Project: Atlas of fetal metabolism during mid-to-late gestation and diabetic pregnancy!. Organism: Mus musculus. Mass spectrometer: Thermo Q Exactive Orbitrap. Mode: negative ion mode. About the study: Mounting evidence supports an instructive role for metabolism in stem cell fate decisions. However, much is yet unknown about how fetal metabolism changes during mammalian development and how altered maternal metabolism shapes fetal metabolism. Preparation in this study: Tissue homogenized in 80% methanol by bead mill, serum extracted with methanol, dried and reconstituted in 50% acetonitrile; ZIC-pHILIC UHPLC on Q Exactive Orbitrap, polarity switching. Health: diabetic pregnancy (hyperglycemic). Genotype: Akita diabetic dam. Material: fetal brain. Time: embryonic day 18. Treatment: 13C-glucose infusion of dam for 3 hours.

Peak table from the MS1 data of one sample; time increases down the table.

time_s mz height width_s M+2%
761 467.1744 1.9e4 17 -
761 485.0252 1.7e4 24 -
761 350.8597 1.6e4 83 -
761 222.0839 1.6e4 20 -
761 373.0652 1.5e4 24 -
761 407.1428 1.3e4 17 -
761 385.1725 1.3e4 13 -
761 451.0424 1.3e4 13 -
765 235.0782 1.1e5 30 -
765 293.0628 9.4e4 27 -
765 229.0612 9.0e4 27 -
765 213.0834 8.9e4 27 -
765 279.0683 7.7e4 27 -
765 257.0863 6.2e4 27 -
765 253.0762 5.6e4 27 -
765 295.0330 5.4e4 27 -
765 315.0444 3.4e4 27 -
765 154.0609 3.1e4 48 -
765 343.0626 2.7e4 34 -
765 319.0482 2.5e4 30 -
765 347.0689 1.9e4 20 -
765 295.0420 1.8e4 27 -
765 251.0524 1.8e4 20 -
765 215.0809 1.6e4 20 -
765 329.0707 1.5e4 20 -
765 317.0239 1.4e4 23 -
765 475.1623 1.2e4 13 -
768 154.9461 1.3e5 179 -
768 301.0502 6.1e4 27 -
768 155.9457 1.8e4 77 -
768 315.0322 1.3e4 20 -
768 337.0266 1.3e4 24 -
771 173.9564 1.2e5 162 -
771 232.9240 1.2e5 116 -
771 182.9357 9.1e4 82 -
771 174.9537 7.3e4 173 -
771 335.0257 2.5e4 27 -
771 233.9236 2.1e4 91 -
775 124.0060 4.1e4 144 -
775 170.1003 1.6e4 94 -
778 94.9916 1.5e5 17 -
778 173.0808 1.4e4 198 -
782 187.1190 1.9e5 28 -
782 112.9361 3.1e4 24 -
782 317.8734 1.9e4 24 -
782 135.0286 1.4e4 194 -
782 194.9454 1.3e4 65 -
785 258.9206 4.4e4 165 -
785 209.1010 3.7e4 24 -
785 152.9258 2.8e4 165 -
785 196.9278 2.3e4 162 -
785 158.9748 2.2e4 215 -
785 180.9512 1.4e4 190 -
792 449.1042 1.1e5 24 14
792 276.9318 4.0e4 122 -
792 182.9304 3.6e4 44 -
792 220.9354 3.1e4 214 -
792 471.0861 2.5e4 21 -
792 224.0483 2.0e4 17 -
792 238.8881 1.5e4 42 -
792 328.0579 1.4e4 112 -
795 118.9502 5.1e4 187 -
795 136.9608 2.8e4 158 -
795 152.9700 1.5e4 159 -
799 94.9916 1.8e5 21 -
799 198.9533 5.9e4 182 -
799 197.9570 1.7e4 111 -
802 298.9130 4.4e4 166 -
802 168.9476 1.4e4 176 -
802 236.9208 1.4e4 145 -
802 257.9242 1.2e4 144 -
806 250.0362 6.8e4 218 -
806 94.9692 2.2e4 56 -
809 206.0459 7.7e4 215 -
809 182.9564 6.2e4 103 -
809 134.9718 3.8e4 242 -
809 268.0708 2.5e4 169 -
809 320.8956 1.9e4 113 -
809 286.0128 1.9e4 137 -
813 140.9643 1.3e5 218 -
813 176.9410 3.6e4 211 -
813 194.9391 3.5e4 177 -
817 94.9916 2.2e5 18 -
817 158.9428 5.5e4 222 -
817 134.9597 5.4e4 232 -
817 136.9483 3.0e4 165 -
817 192.9186 2.9e4 173 -
817 132.9830 2.3e4 180 -
817 208.9339 1.9e4 165 -
820 182.8984 9.7e4 64 -
820 183.0265 6.1e4 32 -
820 184.9887 2.8e4 69 -
820 184.9512 2.0e4 82 -
820 174.9170 1.3e4 190 -
824 310.9016 2.5e4 109 -
824 95.0039 2.1e4 126 -
827 260.8733 1.7e5 28 -
827 358.8498 1.6e4 28 -
827 297.1525 1.4e4 200 -
827 280.8601 1.4e4 25 -
827 76.9900 1.4e4 221 -
827 278.8711 1.3e4 28 -
831 118.9409 7.3e4 32 -
831 282.8552 5.0e4 28 -
831 378.8427 2.1e4 25 -
831 184.9531 1.7e4 39 -
831 300.8531 1.6e4 25 -
831 184.9370 1.6e4 70 -
831 139.0057 1.5e4 176 -
831 276.8470 1.5e4 28 -
831 138.9310 1.5e4 28 -
831 146.9198 1.4e4 32 -
838 406.9016 1.4e5 142 -
838 484.8787 1.5e4 64 -
841 358.8374 3.4e4 39 -
841 186.9033 1.6e4 21 -
841 388.8913 1.4e4 114 -
845 340.8392 1.3e5 25 -
845 158.9242 1.2e5 29 -
845 362.8215 4.0e4 25 -
845 178.9142 2.2e4 29 -
845 380.8195 1.8e4 29 -
845 95.0044 1.8e4 43 -
845 165.9422 1.5e4 205 -
845 384.8032 1.3e4 28 -
845 320.8619 1.2e4 21 -
848 408.9001 1.4e4 125 -
856 182.8954 5.4e4 50 -
856 188.9535 2.0e4 174 -
856 156.9385 1.3e4 180 -
859 150.9368 1.7e4 173 -
863 258.8913 1.5e4 208 -
866 184.8953 2.4e4 57 -
874 182.9385 7.8e4 18 -
874 184.9364 2.3e4 36 -
874 133.0170 1.8e4 238 -
874 420.8056 1.6e4 22 -
874 198.9080 1.5e4 21 -
877 398.8235 7.9e4 25 -
877 209.8923 2.2e4 25 -
877 94.9691 1.7e4 40 -
881 214.9329 1.9e4 173 -
881 190.9179 1.7e4 177 -
881 172.9756 1.5e4 177 -
884 235.9529 6.8e4 135 -
884 313.9304 1.6e4 150 -
884 185.0245 1.5e4 25 -
888 172.9162 2.1e4 190 -
891 156.9419 1.9e5 215 -
891 182.9361 9.1e4 50 -
891 74.9924 7.0e4 251 -
891 148.9606 2.8e4 169 -
891 184.9326 2.8e4 46 -
891 251.9467 2.8e4 135 -
891 252.9435 2.3e4 138 -
891 182.9265 1.8e4 36 -
891 212.9496 1.6e4 103 -
891 305.9938 1.6e4 177 -
891 430.8726 1.3e4 167 -
895 183.0295 8.8e4 118 -
895 272.9162 1.3e4 121 -
899 185.0278 2.9e4 18 -
899 95.0036 2.1e4 36 -
899 142.9619 2.0e4 208 -
899 256.8901 1.7e4 191 -
899 152.9823 1.5e4 114 -
902 154.9585 4.3e4 174 -
906 328.9244 1.9e5 156 -
906 182.8972 8.3e4 85 -
906 332.8958 4.3e4 156 -
906 392.8628 3.9e4 146 30
906 372.8756 1.9e4 142 -
906 348.8604 1.2e4 107 -
909 182.9910 8.4e4 25 -
909 182.9377 8.1e4 18 -
909 388.8532 1.5e4 125 -
913 250.9472 2.2e5 167 -
913 172.9692 1.9e5 177 -
913 234.9319 1.7e4 201 -
913 232.9363 1.3e4 134 -
916 95.0037 2.1e4 57 -
916 330.9213 1.9e4 125 -
920 314.8855 9.5e4 163 -
920 414.8444 3.1e4 110 -
920 280.9048 2.5e4 208 -
920 184.9304 1.5e4 46 -
920 498.8266 1.3e4 103 -
924 182.9549 5.8e4 78 -
924 182.9984 1.9e4 25 -
924 154.9710 1.8e4 117 -
924 315.8850 1.6e4 138 -
927 198.9485 1.5e4 134 -
931 436.8258 1.7e4 81 -
931 255.9181 1.4e4 174 -
931 256.9155 1.2e4 138 -
934 254.9186 1.4e5 163 -
938 354.8779 6.3e4 127 -
941 336.8675 3.3e4 149 -
941 189.9576 1.5e4 212 -
945 182.9351 8.7e4 84 -
